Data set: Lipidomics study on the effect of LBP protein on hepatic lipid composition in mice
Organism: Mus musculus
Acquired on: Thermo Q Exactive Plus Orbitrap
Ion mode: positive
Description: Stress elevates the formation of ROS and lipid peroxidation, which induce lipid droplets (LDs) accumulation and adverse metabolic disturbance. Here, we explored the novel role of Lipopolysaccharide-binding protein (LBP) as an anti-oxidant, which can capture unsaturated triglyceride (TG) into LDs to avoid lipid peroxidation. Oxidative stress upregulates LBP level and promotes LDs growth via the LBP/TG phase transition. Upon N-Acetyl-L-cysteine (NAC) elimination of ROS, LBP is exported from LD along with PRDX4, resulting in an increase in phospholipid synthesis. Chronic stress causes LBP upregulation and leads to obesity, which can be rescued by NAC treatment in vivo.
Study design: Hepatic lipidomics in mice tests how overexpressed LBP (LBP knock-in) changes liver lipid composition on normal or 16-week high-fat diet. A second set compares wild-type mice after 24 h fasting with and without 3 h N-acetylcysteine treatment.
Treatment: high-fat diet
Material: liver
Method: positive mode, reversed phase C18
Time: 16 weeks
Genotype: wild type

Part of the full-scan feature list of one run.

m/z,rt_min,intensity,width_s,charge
681.4985,4.52,1.7e5,13,2
593.6014,4.52,1.2e5,10,1
418.8818,4.52,1.2e5,250,-
350.8940,4.54,2.0e5,215,-
510.3583,4.56,1.5e5,12,1
394.2645,4.56,1.0e5,10,-
332.2938,4.59,4.4e5,11,1
619.6175,4.59,3.7e5,8,1
546.4393,4.59,1.1e5,14,1
293.2852,4.59,9.8e4,11,-
319.2647,4.61,1.8e5,11,1
659.4856,4.61,1.7e5,12,2
255.9454,4.61,1.1e5,183,-
637.4723,4.63,2.0e5,12,2
615.4592,4.72,1.6e5,12,2
220.9357,4.77,2.8e5,288,-
593.4456,4.82,1.6e5,11,2
457.1872,4.82,1.1e5,10,-
558.4398,4.84,4.8e5,11,1
381.2996,4.84,1.1e5,10,-
396.2340,4.84,1.0e5,10,-
336.3276,4.88,7.3e5,11,1
358.3095,4.88,1.2e5,10,1
391.2860,4.91,1.5e6,15,1
413.2682,4.91,1.2e6,11,1
436.3443,4.91,1.0e6,8,1
478.3916,4.91,3.9e5,7,1
492.4073,4.91,2.6e5,8,1
429.2423,4.91,2.2e5,11,1
571.4321,4.91,1.5e5,11,2
464.3758,4.91,1.4e5,15,1
435.3239,4.93,1.3e5,10,1
312.3274,4.98,9.1e5,10,1
549.4187,4.98,1.5e5,10,2
456.4433,5.00,1.1e5,11,-
876.8048,5.04,2.0e6,5,1
874.7897,5.04,1.4e6,5,1
852.8051,5.04,9.5e5,5,1
902.8204,5.04,7.3e5,5,1
848.7741,5.04,6.1e5,5,1
850.7893,5.04,5.8e5,5,1
824.7740,5.04,5.8e5,5,1
904.8355,5.04,5.6e5,5,1
880.8357,5.04,5.2e5,7,1
872.7744,5.04,4.7e5,8,1
900.8050,5.04,4.5e5,5,1
881.7612,5.04,4.1e5,11,1
897.7334,5.04,3.3e5,7,1
879.7458,5.04,3.1e5,7,1
895.7181,5.04,2.5e5,5,1
846.7585,5.04,2.3e5,8,1
898.7894,5.04,2.2e5,8,1
890.7829,5.04,1.4e5,10,-
853.7329,5.04,1.4e5,8,1
527.4055,5.04,1.3e5,11,2
922.7890,5.04,1.3e5,8,-
930.8519,5.04,1.2e5,10,1
928.8367,5.04,1.2e5,8,-
869.7027,5.04,1.1e5,10,-
926.8194,5.04,1.1e5,8,-
907.7764,5.04,1.1e5,7,1
924.8041,5.04,1.1e5,8,-
873.7337,5.04,1.0e5,7,-
829.7292,5.04,1.0e5,7,1
758.5731,5.07,6.2e5,6,1
760.5883,5.07,4.9e5,11,1
782.5733,5.07,3.6e5,11,1
806.5735,5.07,3.5e5,6,1
786.6045,5.07,3.3e5,11,1
810.6040,5.07,1.9e5,11,-
857.7605,5.07,1.9e5,7,1
784.5872,5.07,1.8e5,11,-
855.7439,5.07,1.4e5,7,1
905.7639,5.07,1.3e5,10,-
788.6168,5.07,1.3e5,8,-
877.7339,5.07,1.3e5,10,-
294.8798,5.07,9.8e4,270,-
326.3431,5.09,2.4e5,10,1
372.2948,5.14,1.8e5,15,1
505.3925,5.14,1.3e5,10,2
407.3877,5.18,2.3e5,10,-
483.3801,5.21,1.1e5,10,2
947.5075,5.28,1.4e5,14,-
925.5253,5.30,3.4e5,15,1
904.6985,5.32,1.4e5,8,1
876.8055,5.39,7.5e5,6,1
874.7901,5.39,5.7e5,6,1
902.8212,5.39,2.8e5,6,-
824.7749,5.39,2.3e5,6,-
850.7899,5.39,2.2e5,8,1
904.8363,5.39,1.8e5,7,-
860.6714,5.39,1.7e5,10,1
326.3432,5.49,4.9e5,8,1
816.6450,5.49,1.8e5,10,1
568.5188,5.53,1.0e5,8,-
876.8054,5.56,6.8e5,7,1
491.4596,5.56,5.7e5,8,1
874.7897,5.56,4.4e5,7,1
531.4523,5.56,4.4e5,8,1
902.8206,5.56,2.2e5,7,1
848.7742,5.56,1.9e5,6,-
850.7896,5.56,1.9e5,7,-
772.6184,5.56,1.8e5,10,1
904.8358,5.56,1.7e5,7,-
824.7747,5.56,1.6e5,7,-
554.5292,5.56,1.1e5,7,-
728.5924,5.65,1.6e5,10,1
760.5883,5.65,1.6e5,7,-
684.5664,5.74,1.7e5,7,1
326.3432,5.76,3.4e5,8,1
495.4910,5.79,1.6e5,8,1
431.1811,5.79,1.2e5,7,-
640.5393,5.85,1.8e5,8,1
702.2176,5.90,6.6e5,7,1
729.2286,5.90,1.6e5,6,1
580.4367,5.92,1.5e5,7,1
884.5482,5.95,3.5e5,8,1
385.2753,5.95,1.7e5,8,-
596.5131,5.95,1.2e5,8,-
352.3589,5.95,1.1e5,7,-
889.5036,5.95,1.0e5,7,1
876.8050,6.01,1.7e6,5,1
874.7898,6.01,1.2e6,5,1
852.8057,6.01,6.4e5,5,1
902.8209,6.01,5.2e5,5,1
850.7894,6.01,4.3e5,5,1
848.7746,6.01,4.0e5,8,-
824.7744,6.01,3.9e5,5,1
872.7742,6.01,3.4e5,8,1
900.8055,6.01,3.1e5,7,1
904.8352,6.01,3.0e5,5,-
790.5628,6.08,2.7e5,19,1
356.9108,6.08,1.6e5,259,-
393.3001,6.08,1.3e5,123,-
312.3273,6.10,7.1e5,8,1
288.9232,6.10,6.4e5,285,1
649.6640,6.10,3.0e5,5,-
360.3250,6.13,2.5e6,7,1
321.3165,6.13,8.3e5,7,1
422.2957,6.13,4.3e5,8,1
624.4504,6.13,3.1e5,8,1
814.5627,6.13,2.4e5,8,1
371.3172,6.13,2.3e5,143,-
490.2837,6.13,2.1e5,8,1
438.2685,6.13,1.7e5,8,-
558.2716,6.13,1.7e5,8,1
303.3058,6.13,1.3e5,5,-
697.6614,6.15,3.2e5,7,1
376.2989,6.15,1.8e5,10,1
383.4011,6.15,1.7e5,8,-
774.5675,6.17,1.1e5,10,-
860.5479,6.20,2.6e5,8,1
441.2997,6.24,3.2e5,113,1
416.3753,6.26,1.2e5,45,-
955.5745,6.29,5.5e5,7,1
934.6448,6.29,4.9e5,7,1
939.6001,6.29,4.8e5,7,1
962.6743,6.29,2.0e5,6,-
464.3757,6.29,2.0e5,22,1
656.5130,6.29,1.8e5,14,1
297.2801,6.29,1.3e5,7,-
420.3209,6.29,1.2e5,141,-
661.4689,6.33,3.1e5,12,1
484.4748,6.33,1.9e5,10,1
876.8051,6.36,1.0e6,5,1
874.7899,6.36,7.5e5,5,1
852.8055,6.36,4.5e5,5,1
902.8211,6.36,3.4e5,5,1
850.7894,6.36,2.9e5,5,-
824.7745,6.36,2.8e5,5,1
880.8362,6.36,2.6e5,5,1
848.7743,6.36,2.3e5,4,-
900.8046,6.36,2.0e5,4,-
836.5480,6.38,4.4e5,8,1
841.5037,6.38,1.9e5,10,1
385.2752,6.38,1.3e5,8,-
819.5217,6.38,1.0e5,7,-
642.4405,6.42,1.2e5,6,-
435.3620,6.47,1.0e5,25,-
874.7901,6.52,7.5e5,8,1
852.8058,6.52,4.5e5,8,-
850.7895,6.52,2.8e5,8,-
824.7746,6.52,2.7e5,8,-
822.5683,6.52,1.1e5,8,-
876.8053,6.54,1.1e6,7,1
902.8212,6.54,4.0e5,7,-
904.8359,6.54,3.2e5,7,1
848.7744,6.54,2.8e5,8,-
606.4801,6.54,1.5e5,7,1
783.5963,6.54,1.4e5,7,1
340.3590,6.56,2.9e5,7,1
812.5482,6.65,1.9e5,7,1
886.5640,6.68,2.7e5,7,1
876.8051,6.70,1.3e6,6,1
874.7899,6.70,9.0e5,6,1
852.8053,6.70,5.8e5,7,1
902.8210,6.70,4.4e5,6,1
850.7896,6.70,3.6e5,6,-
848.7743,6.70,3.3e5,6,-
880.8362,6.70,3.2e5,7,1
